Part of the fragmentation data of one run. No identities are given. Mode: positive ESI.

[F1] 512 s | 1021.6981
- over 15%: 1021.7006
- up to 15%: 227.1979, 228.2024, 311.2938, 1017.6511, 1017.7602, 1018.6564, 1018.6958, 1019.6923, 1020.1317

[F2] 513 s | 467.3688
- over 15%: 467.3719
- up to 15%: 85.1016, 97.0563, 98.0882, 167.1095, 199.0236, 237.0894, 247.1851, 420.4659, 427.3591

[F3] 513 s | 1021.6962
- over 15%: 1021.6985
- up to 15%: 227.2015, 734.4412, 1017.6135, 1017.6597, 1017.7168, 1018.1208, 1018.6699, 1018.7235, 1019.6359

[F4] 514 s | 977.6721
- over 15%: 977.6721
- up to 15%: 227.2006, 228.2044, 777.4880, 897.5646, 973.6548, 974.2816, 974.6191, 975.5690, 975.6498

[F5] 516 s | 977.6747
- over 15%: 977.6693
- up to 15%: 227.1988, 973.6332, 973.7020, 974.5934, 974.6367, 974.7004, 975.1279, 975.5968, 975.6640

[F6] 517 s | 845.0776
- over 15%: 841.5676, 843.5715, 845.0845
- up to 15%: 107.0845, 307.2609, 347.1792, 842.1013, 842.6143, 843.0470, 843.1052

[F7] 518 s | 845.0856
- over 15%: 841.5666, 843.5833, 845.0817
- up to 15%: 235.1129, 625.3386, 842.0363, 842.1019, 842.5166, 842.5762, 842.6234

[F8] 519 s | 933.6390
- over 15%: 931.6418, 933.6490
- up to 15%: 309.2835, 520.2730, 845.0820, 929.5720, 929.6470, 930.6088, 930.6711, 931.5840

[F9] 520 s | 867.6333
- over 15%: 227.2021, 864.5455, 865.5637
- up to 15%: 228.1975, 233.1747, 273.1862, 863.5421, 863.6006, 865.6282, 866.0200

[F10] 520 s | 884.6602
- over 15%: 227.2013, 228.2039, 311.3047, 880.6210, 881.0950, 881.5790, 881.6258, 882.5557, 882.6223
- up to 15%: 605.3689

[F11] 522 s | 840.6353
- over 15%: 117.0927, 227.2010, 307.2571, 309.2768, 836.5539, 837.5562, 837.6017, 838.5376, 838.5858, 840.6447

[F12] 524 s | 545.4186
- over 15%: 261.1452, 543.4028, 545.4105
- up to 15%: 103.0618, 108.0871, 109.1033, 167.1414, 212.1500, 345.1623, 386.3290

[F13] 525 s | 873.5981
- over 15%: 869.5652, 870.5770, 871.6501, 873.6016
- up to 15%: 283.2665, 347.2142, 648.8698, 870.1093, 871.5421, 871.5813

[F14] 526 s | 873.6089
- over 15%: 309.2759, 870.5542, 871.6236, 873.6023
- up to 15%: 87.0443, 149.1367, 826.5186, 869.5644, 869.6329, 871.0684

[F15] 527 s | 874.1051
- over 15%: 870.0731, 870.5746, 871.4938, 871.6290, 872.5964, 874.1019
- up to 15%: 176.1363, 307.2675, 788.5140, 871.5452

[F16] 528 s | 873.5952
- over 15%: 869.5790, 870.0682, 870.5673, 873.6035
- up to 15%: 309.2795, 791.0264, 871.0745, 871.1250, 871.5358, 871.6028

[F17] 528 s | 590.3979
- over 15%: 305.1786, 317.1718, 587.5449, 588.5477, 590.4002
- up to 15%: 95.0883, 171.0862, 310.3104, 336.2354, 588.3981

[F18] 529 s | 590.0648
- over 15%: 587.5456, 588.5525, 590.0654
- up to 15%: 307.1900, 393.3528, 403.1895, 412.3629, 413.3797, 561.7580, 587.4564

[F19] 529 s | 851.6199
- over 15%: 115.0789, 117.0905, 175.1333, 233.1738, 766.4896, 847.5549, 848.0594, 848.5671, 849.0621, 849.5862

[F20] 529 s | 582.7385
- over 15%: 186.1231, 397.3501, 411.3617, 411.4849, 412.3698, 558.0106
- up to 15%: 159.1158, 229.1451, 274.9424, 410.3329

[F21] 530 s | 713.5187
- over 15%: 713.5174
- up to 15%: 307.2599, 308.2659, 513.3230, 564.3762, 704.0102, 710.5101, 710.9639, 711.5255, 711.5738

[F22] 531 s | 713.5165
- over 15%: 713.5148
- up to 15%: 223.1758, 271.2698, 283.2615, 457.3412, 642.9202, 709.1404, 710.4789, 711.5027, 711.9706

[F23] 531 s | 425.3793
- over 15%: 109.1030, 121.1048, 135.1177, 205.1965, 206.1974, 217.1974, 219.1743, 271.2421, 408.3815, 425.3736

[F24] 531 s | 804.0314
- over 15%: 283.2585, 307.2635, 309.2778, 310.2788, 800.5632, 801.0189, 801.4934, 801.5575, 802.0329, 804.0250

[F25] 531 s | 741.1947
- over 15%: 262.2527, 299.0627, 355.0751, 359.0261, 503.1121, 504.1029, 562.5178, 737.5009, 737.9962, 738.4901

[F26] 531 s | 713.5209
- over 15%: 711.5329, 713.5211
- up to 15%: 175.0976, 185.1228, 215.1466, 272.1989, 294.2191, 307.2659, 710.5703, 710.9648

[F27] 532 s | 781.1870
- over 15%: 309.2769, 356.0755, 361.0277, 371.1075, 778.4822, 779.0387, 779.5236, 781.1862
- up to 15%: 223.0714, 777.5606

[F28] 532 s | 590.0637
- over 15%: 532.2471, 587.4203, 587.5476, 588.5501, 590.0596
- up to 15%: 109.1005, 582.1628, 587.3217, 588.3331, 588.4149

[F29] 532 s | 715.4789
- over 15%: 283.2645, 284.2630, 307.2581, 713.5137, 715.4839
- up to 15%: 109.0991, 221.1316, 629.2729, 711.5258, 712.9957

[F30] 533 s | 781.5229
- over 15%: 309.2769, 778.0186, 781.5177
- up to 15%: 117.0860, 283.2722, 307.2578, 310.2900, 344.2513, 777.5634, 779.5865

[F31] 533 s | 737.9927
- over 15%: 262.2469, 309.2766, 395.3295, 429.0834, 735.4786, 735.5286, 735.9582, 736.4768, 737.9936
- up to 15%: 195.1371

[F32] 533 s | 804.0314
- over 15%: 309.2799, 801.5459, 801.6183, 802.5257, 804.0258
- up to 15%: 135.1199, 223.1364, 791.0679, 801.9608, 802.4549

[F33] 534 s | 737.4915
- over 15%: 123.1120, 133.0835, 283.2607, 307.2603, 309.2805, 483.2693, 733.5165, 734.5156, 735.4808, 737.4961

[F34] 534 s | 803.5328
- over 15%: 801.4999, 801.5500, 803.5323
- up to 15%: 117.0743, 307.2665, 309.2820, 324.2701, 483.3746, 799.5892, 802.0156

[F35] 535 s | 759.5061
- over 15%: 89.0575, 307.2628, 308.2642, 309.2719, 757.4257, 757.5188, 759.5045
- up to 15%: 283.2032, 310.2854, 323.2568

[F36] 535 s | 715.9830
- over 15%: 309.2804, 713.5118, 713.5516, 714.4783, 715.9844
- up to 15%: 111.0793, 186.1401, 307.2535, 713.4747, 713.9666

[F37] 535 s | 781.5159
- over 15%: 309.2822, 777.5447, 779.5096, 779.5785, 781.5222
- up to 15%: 221.1397, 279.2306, 609.4466, 778.5422, 779.0347

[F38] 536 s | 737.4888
- over 15%: 309.2786, 734.5104, 735.4664, 735.5096, 737.4875
- up to 15%: 155.1047, 262.2528, 283.2644, 311.2862, 465.2149

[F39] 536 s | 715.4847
- over 15%: 545.0570, 713.5127, 715.4783
- up to 15%: 260.0330, 307.2674, 309.2725, 311.2971, 414.2371, 695.5207, 712.9839

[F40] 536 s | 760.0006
- over 15%: 283.2641, 307.2693, 309.2855, 501.2862, 735.4796, 757.4781, 757.5297, 757.5720, 758.4934, 760.0061

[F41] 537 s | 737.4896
- over 15%: 309.2732, 735.5061, 737.4904
- up to 15%: 117.0936, 245.2306, 262.2515, 307.2687, 323.7464, 418.2008, 735.0110

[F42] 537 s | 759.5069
- over 15%: 757.5192, 757.5764, 759.5064
- up to 15%: 136.1216, 283.2704, 309.2761, 310.2793, 311.2906, 756.5441, 756.9977

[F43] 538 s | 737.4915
- over 15%: 309.2784, 323.2571, 735.5146, 737.4836
- up to 15%: 152.0464, 261.2236, 269.1439, 401.4586, 584.4097, 733.5243

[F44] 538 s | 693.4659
- over 15%: 309.2769, 691.4811, 691.5316, 693.4681
- up to 15%: 85.0657, 151.1452, 405.2274, 537.2471, 690.4451, 691.4417

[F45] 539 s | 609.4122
- over 15%: 609.4133
- up to 15%: 214.1646, 299.2315, 311.1544, 495.8315, 550.9326, 588.5399, 593.4713, 606.4182, 607.4401

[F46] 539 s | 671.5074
- over 15%: 309.2764, 669.4297, 669.4708, 671.5098
- up to 15%: 147.0944, 183.1211, 270.2201, 283.2607, 631.8782, 668.5319

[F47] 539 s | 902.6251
- over 15%: 902.6252
- up to 15%: 143.1050, 309.2791, 898.5767, 899.1312, 899.6160, 900.1345, 900.5800, 900.6409, 901.1174

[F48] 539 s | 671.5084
- over 15%: 309.2773, 389.2336, 671.5014
- up to 15%: 117.0905, 135.1212, 310.2907, 312.2200, 650.5527, 669.4426, 669.5018

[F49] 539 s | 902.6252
- over 15%: 902.6215
- up to 15%: 135.1179, 270.7113, 307.2736, 311.2927, 898.5934, 899.0870, 899.6370, 900.1342, 900.6649

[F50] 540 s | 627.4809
- over 15%: 421.3836, 624.0363, 625.0331, 627.4812
- up to 15%: 245.9448, 247.9292, 260.2389, 624.9211, 625.4367, 625.4981

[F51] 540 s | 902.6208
- over 15%: 902.6206
- up to 15%: 244.1687, 309.2757, 823.0261, 898.7149, 899.6578, 900.1348, 900.5906, 900.6264, 901.0925

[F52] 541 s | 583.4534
- over 15%: 581.4329, 583.4538
- up to 15%: 115.0728, 117.0901, 166.1274, 190.8994, 293.1747, 397.3832, 497.2428, 558.0096

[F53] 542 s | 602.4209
- over 15%: 317.1711, 411.3618, 412.3640
- up to 15%: 186.1217, 215.1415, 318.1747, 319.1803, 599.4079, 599.4692, 602.4287

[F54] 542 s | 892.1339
- over 15%: 117.0901, 186.1249, 215.1445, 563.3748, 887.5915, 888.0948, 888.6122, 889.1036, 889.5975, 890.5824

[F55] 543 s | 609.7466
- over 15%: 234.1745, 609.7463
- up to 15%: 95.0901, 186.1200, 194.1049, 247.8309, 363.0989, 497.3569, 589.5449, 606.4332

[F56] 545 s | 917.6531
- over 15%: 227.2029, 913.6084, 915.6143, 917.6555
- up to 15%: 199.1298, 218.1147, 251.2350, 309.2741, 311.2925, 832.4874

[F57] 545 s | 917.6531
- over 15%: 914.5969, 915.0865, 915.6622, 917.6482
- up to 15%: 309.2786, 321.1119, 861.2969, 913.6302, 914.0838, 916.1160

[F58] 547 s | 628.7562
- over 15%: 81.0306, 171.1040, 181.0838, 243.1535, 335.1806, 373.2420, 625.0386, 626.0263, 626.3937, 628.7573

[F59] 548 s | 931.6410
- over 15%: 929.6705, 931.6459
- up to 15%: 157.1055, 309.2736, 852.0638, 927.6420, 928.1071, 928.5651, 929.1171, 929.5875

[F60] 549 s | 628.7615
- over 15%: 628.7606
- up to 15%: 171.0853, 175.1323, 207.9919, 215.1688, 290.8235, 387.2412, 625.0389, 625.4432, 626.4377

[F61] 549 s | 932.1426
- over 15%: 928.6187, 930.6359, 932.1400
- up to 15%: 311.3002, 664.3358, 772.5020, 829.1898, 849.5741, 929.6115, 930.5562

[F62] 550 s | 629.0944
- over 15%: 186.1238, 629.0945
- up to 15%: 81.0308, 117.0904, 121.1041, 190.9044, 191.9013, 625.4901, 626.7802, 627.4099

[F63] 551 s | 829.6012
- over 15%: 826.5543, 827.5786, 829.5978
- up to 15%: 93.0733, 327.2791, 389.9402, 629.4268, 825.5234, 826.0403, 827.0577

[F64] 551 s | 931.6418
- over 15%: 931.6445
- up to 15%: 302.8177, 758.4684, 844.5474, 847.5593, 849.0622, 853.0491, 856.0411, 927.9778, 928.6589

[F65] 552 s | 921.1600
- over 15%: 117.0880, 175.1326, 215.1437, 233.1712, 244.1599, 916.6099, 917.1230, 917.6264, 918.1295, 919.6171

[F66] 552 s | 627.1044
- over 15%: 624.0322
- up to 15%: 166.1263, 233.1734, 245.9347, 290.9366, 477.9808, 542.0076, 623.0421, 623.9551, 625.0470

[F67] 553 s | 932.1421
- over 15%: 930.6369, 932.1445
- up to 15%: 309.2722, 487.3059, 586.4243, 745.9940, 848.0577, 929.1839, 929.6279, 929.6734

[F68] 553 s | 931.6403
- over 15%: 929.6792, 931.6428
- up to 15%: 175.1286, 438.3334, 848.0837, 850.0834, 927.6413, 928.4955, 929.1669, 929.6060

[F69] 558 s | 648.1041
- over 15%: 273.1982, 644.9724, 645.4880, 646.4513, 648.1039
- up to 15%: 133.0988, 162.0165, 496.8333, 536.3217, 644.0469

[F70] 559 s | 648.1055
- over 15%: 648.1041
- up to 15%: 117.0884, 256.1610, 408.0984, 465.3537, 583.1414, 644.9715, 645.4568, 645.5037, 646.0820

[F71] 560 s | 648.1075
- over 15%: 648.1061
- up to 15%: 108.0872, 175.1346, 186.1196, 233.1819, 243.1555, 248.1701, 407.2184, 645.4037, 645.4412

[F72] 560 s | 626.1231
- over 15%: 623.0331, 624.0332
- up to 15%: 227.9275, 243.9432, 289.9409, 477.9858, 478.9912, 541.0060, 559.0141, 622.0282

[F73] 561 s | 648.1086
- over 15%: 648.1072
- up to 15%: 117.0865, 217.1064, 227.8140, 267.1782, 285.0537, 344.2246, 387.2375, 497.9169, 645.4161

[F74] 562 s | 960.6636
- over 15%: 959.1446, 960.6671
- up to 15%: 190.8993, 283.2700, 331.2339, 863.0096, 938.6042, 944.0872, 957.6784, 958.7029

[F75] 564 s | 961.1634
- over 15%: 959.2043, 959.6589, 961.1631
- up to 15%: 207.0932, 711.4719, 902.5535, 957.6478, 958.1766, 958.6513, 959.5836

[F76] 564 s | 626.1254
- over 15%: 623.0308, 624.0335
- up to 15%: 289.9466, 541.0081, 622.0262

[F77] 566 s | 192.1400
- over 15%: 119.0470, 192.1380
- up to 15%: 107.0845, 119.0086, 131.0868, 136.0851, 137.0852, 147.0969, 151.0603, 164.1093

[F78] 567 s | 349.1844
- over 15%: 349.1826
- up to 15%: 137.1316, 149.0838, 151.0991, 234.1129, 235.0822, 279.9694, 306.1754, 334.3128, 347.2913

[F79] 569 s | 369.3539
- over 15%: 367.2158, 369.3563
- up to 15%: 133.1003, 147.1160, 175.1359, 203.0561, 237.1044, 238.1082, 243.1991, 335.1860

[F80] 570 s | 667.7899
- over 15%: 107.0937, 123.0449, 173.0797, 197.0799, 422.2573, 527.2078, 621.3765, 665.4432, 665.9572, 667.7841

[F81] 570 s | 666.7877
- over 15%: 137.0379, 415.1064, 415.3297, 425.3783, 439.1961, 496.2539, 554.8884, 663.4464, 664.4594, 666.7861

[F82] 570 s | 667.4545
- over 15%: 664.4496, 665.4498, 667.4554
- up to 15%: 244.1638, 245.1735, 264.1682, 284.8193, 373.2513, 523.3110, 665.8171

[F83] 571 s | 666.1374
- over 15%: 85.1006, 99.0790, 108.0844, 133.0862, 137.1080, 371.2507, 439.2124, 467.2987, 532.0230, 663.4423

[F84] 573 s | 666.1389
- over 15%: 185.1178, 244.1625, 248.1610, 264.1660, 495.2631, 553.3416, 603.8560, 647.9733, 662.5309, 663.4507

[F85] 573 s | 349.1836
- over 15%: 349.1846
- up to 15%: 95.0865, 99.1133, 133.0888, 218.8865, 266.1421, 293.1342, 333.1844, 333.2113, 347.1711

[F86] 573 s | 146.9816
- over 15%: 123.9629, 133.9606, 146.9807

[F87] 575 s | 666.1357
- over 15%: 175.1294, 244.1749, 287.2014, 363.9243, 487.6722, 551.3331, 615.3361, 648.7022, 663.4720, 664.4606

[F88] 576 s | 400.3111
- over 15%: 137.0587, 149.9458, 159.9834, 207.9514, 254.9023, 316.9778, 359.9997, 382.4033, 398.3023, 400.3161

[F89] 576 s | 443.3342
- over 15%: 440.3841, 441.3221, 443.3347
- up to 15%: 90.9753, 193.0797, 205.1340, 312.1628, 381.1405, 417.9727, 441.2204

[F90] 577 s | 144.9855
- over 15%: 121.9660, 131.9612, 144.9815
- up to 15%: 115.9586, 122.9724, 133.9599

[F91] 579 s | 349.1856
- over 15%: 349.1842
- up to 15%: 175.0486, 181.0818, 207.1582, 251.1775, 287.1562, 301.1666, 347.1376, 347.1681, 347.2204

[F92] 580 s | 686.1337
- over 15%: 115.0742, 266.8409, 279.1161, 291.1757, 306.2483, 403.2479, 682.4307, 684.4417, 684.5027, 686.1259

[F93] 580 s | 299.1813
- over 15%: 299.1818
- up to 15%: 132.9878, 154.0923, 175.1204, 235.0222, 238.2029, 281.0492, 283.1721, 297.1605

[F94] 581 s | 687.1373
- over 15%: 404.2491, 687.1378
- up to 15%: 166.1137, 170.0451, 190.8996, 306.2051, 317.2201, 341.1460, 484.8537, 685.3922

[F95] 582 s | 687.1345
- over 15%: 403.2392, 684.4581, 687.1348
- up to 15%: 173.1151, 197.0812, 249.0699, 423.1989, 684.4965, 685.2405, 685.4224

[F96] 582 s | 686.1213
- over 15%: 157.1226, 283.2682, 382.3536, 391.2561, 438.2897, 487.2504, 629.5662, 683.8233, 683.9775, 684.4722

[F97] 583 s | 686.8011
- over 15%: 684.4687, 686.7991
- up to 15%: 115.0742, 175.1315, 215.1429, 403.2389, 642.9998, 680.4527, 682.9421, 684.8293

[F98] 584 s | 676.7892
- over 15%: 101.1020, 233.1723, 272.1777, 285.8435, 286.8579, 314.1954, 408.2668, 573.3776, 612.4198, 676.7807

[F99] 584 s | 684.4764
- over 15%: 101.0954, 215.1447, 244.1691, 245.1623, 344.2220, 679.4511, 681.0193, 681.4452, 681.5247, 682.0059

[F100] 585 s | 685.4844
- over 15%: 87.0423, 208.9147, 239.1469, 247.8322, 287.1868, 345.2639, 643.1691, 682.4986, 682.9863, 683.5241

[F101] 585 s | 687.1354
- over 15%: 685.4924, 687.1385
- up to 15%: 115.0748, 157.1074, 680.4686, 683.9769, 684.1276, 684.4614, 684.9685, 685.5609

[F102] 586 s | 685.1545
- over 15%: 81.0770, 115.0766, 186.1237, 294.1863, 360.2529, 409.2733, 505.3361, 563.3698, 569.0647, 681.5046

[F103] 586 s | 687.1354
- over 15%: 684.4670, 687.1375
- up to 15%: 248.1644, 503.3167, 683.5374, 683.9702, 684.9574, 685.3377, 685.4412, 685.4736

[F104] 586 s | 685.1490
- over 15%: 81.0310, 247.8383, 267.1703, 273.1675, 363.9205, 379.2755, 647.6091, 669.1179, 677.6655, 683.4813

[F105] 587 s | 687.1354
- over 15%: 687.1377
- up to 15%: 101.0977, 186.1195, 190.9013, 233.1773, 467.3131, 621.4191, 684.4564, 685.4401, 685.4692

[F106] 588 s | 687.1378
- over 15%: 687.1336
- up to 15%: 117.0906, 150.9917, 175.1389, 302.2436, 654.1452, 684.4695, 684.8046, 684.9609, 685.4386

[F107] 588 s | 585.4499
- over 15%: 585.4504
- up to 15%: 138.0599, 281.1463, 375.1878, 376.2132, 455.3408, 558.0092, 558.0336, 583.3176, 583.3702

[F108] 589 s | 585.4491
- over 15%: 585.4499
- up to 15%: 180.0164, 209.1143, 226.9739, 265.1053, 333.1694, 411.9824, 529.3875, 582.2976, 583.4366

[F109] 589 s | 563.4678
- over 15%: 181.0491, 191.1080, 209.1198, 210.1196, 237.1108, 282.2879, 293.1756, 507.3996, 561.3950, 563.4699

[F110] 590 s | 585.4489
- over 15%: 585.4496
- up to 15%: 108.0863, 125.1352, 217.1021, 221.0627, 248.8597, 324.1011, 529.3829, 558.0131, 583.3471

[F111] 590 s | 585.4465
- over 15%: 585.4488
- up to 15%: 80.9482, 147.0542, 239.0883, 250.8605, 309.9510, 502.9477, 558.0273, 583.4420, 583.9013

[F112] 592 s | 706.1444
- over 15%: 123.0415, 267.1186, 286.1872, 402.2316, 437.7762, 526.3495, 570.7241, 696.4720, 706.1461
- up to 15%: 572.6638

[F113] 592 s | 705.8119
- over 15%: 190.8997, 351.2399, 363.2217, 526.9291, 670.9593, 702.5635, 703.0903, 703.4766, 703.9520, 705.8129

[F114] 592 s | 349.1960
- over 15%: 128.9941, 154.9036, 197.9851, 209.1408, 233.0271, 252.1394, 304.7283, 347.1800, 347.2236, 347.2570

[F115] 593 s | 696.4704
- over 15%: 87.0449, 115.0797, 117.0941, 175.1322, 190.9051, 231.1660, 693.4662, 694.7981, 694.9562, 696.4617

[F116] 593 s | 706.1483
- over 15%: 108.0877, 190.9042, 247.1516, 345.8698, 355.2150, 409.2715, 574.4222, 703.8134, 704.4933, 706.1488

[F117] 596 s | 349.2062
- over 15%: 89.0589, 97.0617, 157.0844, 172.0517, 189.9939, 255.1752, 277.1750, 309.1650, 315.1893, 347.1718

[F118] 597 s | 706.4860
- over 15%: 706.4825
- up to 15%: 190.9055, 215.1647, 278.9319, 291.2168, 554.8640, 699.7830, 703.4901, 703.5225, 703.8287
